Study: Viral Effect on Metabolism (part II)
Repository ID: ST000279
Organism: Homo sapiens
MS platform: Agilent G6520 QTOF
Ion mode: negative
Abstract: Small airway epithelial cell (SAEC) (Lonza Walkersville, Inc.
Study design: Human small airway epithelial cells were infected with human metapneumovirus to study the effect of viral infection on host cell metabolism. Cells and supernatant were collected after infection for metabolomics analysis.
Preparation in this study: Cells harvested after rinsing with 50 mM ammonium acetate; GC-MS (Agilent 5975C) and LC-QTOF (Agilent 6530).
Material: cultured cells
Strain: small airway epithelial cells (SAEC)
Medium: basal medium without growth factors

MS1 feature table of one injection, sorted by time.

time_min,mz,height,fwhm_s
13.17,134.045,1.0e3,15
13.17,621.981,9.9e2,17
13.17,766.023,9.4e2,19
13.18,954.612,1.6e3,12
13.18,576.028,1.3e3,15
13.18,644.032,1.1e3,19
13.18,503.280,1.0e3,19
13.18,962.601,9.3e2,8
13.18,637.346,8.9e2,27
13.18,544.049,8.1e2,13
13.20,1015.639,1.6e3,11
13.20,904.582,1.0e3,10
13.20,745.026,9.8e2,19
13.20,134.048,8.6e2,14
13.20,1012.632,8.0e2,7
13.22,663.340,2.1e3,29
13.22,272.957,2.0e3,15
13.22,346.056,1.5e3,13
13.22,546.057,1.2e3,15
13.22,174.959,1.1e3,10
13.22,756.020,9.9e2,19
13.23,408.280,1.7e3,27
13.23,784.017,8.4e2,11
13.28,448.268,1.3e3,28
13.28,365.238,9.9e2,6
13.30,461.287,1.9e3,165
13.32,432.261,1.2e3,10
13.32,501.267,9.0e2,18
13.35,476.328,1.5e3,14
13.35,474.273,1.2e3,46
13.35,780.023,1.1e3,55
13.37,408.283,1.5e3,17
13.37,448.272,1.1e3,12
13.37,471.264,1.1e3,10
13.37,215.033,9.0e2,35
13.38,330.982,1.5e3,85
13.38,262.072,1.1e3,10
13.38,417.268,1.1e3,29
13.38,418.249,1.0e3,30
13.38,406.246,8.6e2,114
